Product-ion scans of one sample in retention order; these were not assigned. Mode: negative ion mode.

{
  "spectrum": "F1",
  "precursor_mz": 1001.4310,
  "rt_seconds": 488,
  "peak_list": [[941.333, 7], [828.259, 7], [827.277, 100], [767.240, 14], [749.235, 14], [707.232, 14], [665.215, 38], [605.177, 7], [587.177, 14], [545.166, 7], [503.159, 14], [443.132, 7], [341.100, 7], [323.101, 14]]
}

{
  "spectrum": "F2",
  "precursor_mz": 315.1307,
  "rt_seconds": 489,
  "peak_list": [[257.159, 14], [255.231, 100], [238.076, 41], [223.020, 14], [173.107, 14], [153.113, 12], [149.013, 12], [131.081, 14], [126.065, 12], [102.058, 12], [99.052, 12], [83.055, 14], [81.034, 12], [59.017, 27]]
}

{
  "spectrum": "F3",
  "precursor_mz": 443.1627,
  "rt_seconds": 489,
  "peak_list": [[443.165, 50], [383.205, 50], [365.221, 100], [361.009, 50], [299.063, 50], [257.148, 50], [255.234, 50], [221.066, 50], [217.997, 50], [179.055, 50], [101.013, 50], [69.036, 43], [61.988, 43], [61.001, 43]]
}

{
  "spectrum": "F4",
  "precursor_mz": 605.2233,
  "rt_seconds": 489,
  "peak_list": [[545.159, 100], [483.125, 33], [365.208, 33], [221.069, 29], [196.933, 29], [185.043, 29], [179.057, 29], [154.043, 29], [143.034, 29], [113.031, 29], [101.023, 29], [87.014, 29], [78.958, 29], [61.986, 29]]
}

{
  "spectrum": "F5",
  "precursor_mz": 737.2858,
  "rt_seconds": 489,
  "peak_list": [[677.507, 100], [519.043, 43], [501.172, 43], [475.060, 43], [469.230, 43], [383.128, 43], [332.074, 43], [297.141, 43], [285.036, 43], [255.106, 43], [217.017, 43], [195.074, 43], [143.994, 43], [141.018, 43]]
}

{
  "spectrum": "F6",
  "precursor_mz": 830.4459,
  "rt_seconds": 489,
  "peak_list": [[812.381, 22], [666.317, 100]]
}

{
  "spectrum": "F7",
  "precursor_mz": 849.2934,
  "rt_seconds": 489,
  "peak_list": [[830.396, 100], [812.401, 5], [666.332, 7]]
}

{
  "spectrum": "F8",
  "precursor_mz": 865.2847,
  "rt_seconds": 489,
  "peak_list": [[865.278, 100], [827.248, 33], [745.037, 67], [707.221, 33], [667.184, 33], [665.197, 67], [587.174, 33], [370.209, 29], [333.076, 29], [331.071, 29], [323.085, 33], [315.063, 29], [205.065, 29], [118.956, 29]]
}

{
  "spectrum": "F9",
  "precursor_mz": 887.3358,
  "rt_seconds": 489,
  "peak_list": [[869.230, 12], [827.261, 100], [767.240, 12], [749.227, 27], [707.232, 31], [665.215, 72], [605.177, 20], [587.180, 25], [545.166, 16], [503.149, 52], [443.138, 16], [341.108, 16], [323.095, 71], [161.046, 8]]
}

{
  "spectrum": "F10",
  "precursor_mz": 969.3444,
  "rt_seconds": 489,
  "peak_list": [[909.252, 60], [849.264, 100], [827.273, 80], [789.245, 40], [747.202, 40], [729.188, 100], [707.228, 40], [687.199, 60], [665.222, 40], [545.189, 20], [525.128, 40], [443.141, 40], [323.095, 60], [161.047, 40]]
}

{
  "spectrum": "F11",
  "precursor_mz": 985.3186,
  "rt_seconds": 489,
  "peak_list": [[925.251, 100], [909.256, 50], [865.220, 50], [849.235, 50], [805.171, 100], [800.067, 50], [707.247, 100], [258.091, 43], [248.111, 43], [223.018, 43], [217.029, 43], [145.017, 43], [128.045, 43], [101.024, 43]]
}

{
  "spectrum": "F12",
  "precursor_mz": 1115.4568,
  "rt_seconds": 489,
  "peak_list": [[1055.375, 50], [985.304, 50], [977.301, 50], [893.347, 50], [833.294, 100], [729.268, 100], [707.161, 43], [706.231, 100], [510.178, 43], [364.115, 100], [283.101, 43], [171.024, 43], [135.048, 43], [119.037, 43]]
}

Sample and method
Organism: Haliotis discus hannai
Mass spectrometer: ABI Sciex 5600 TripleTOF
Preparation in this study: Hepatopancreas of three pooled abalones ground in liquid nitrogen, extracted with methanol:acetonitrile:water 2:2:1, dried and reconstituted; HILIC UHPLC (BEH Amide) on TripleTOF 6600, positive and negative mode.
Method: negative ion mode, HILIC
Acclimation: 30 °C for 62 days
Treatment: 31 °C acute heat for 3 hours
Material: hepatopancreas
Sample: chromatography: HILIC; Acquity UPLC BEH Amide (100 x 2.1mm, 1.7µm)
Study: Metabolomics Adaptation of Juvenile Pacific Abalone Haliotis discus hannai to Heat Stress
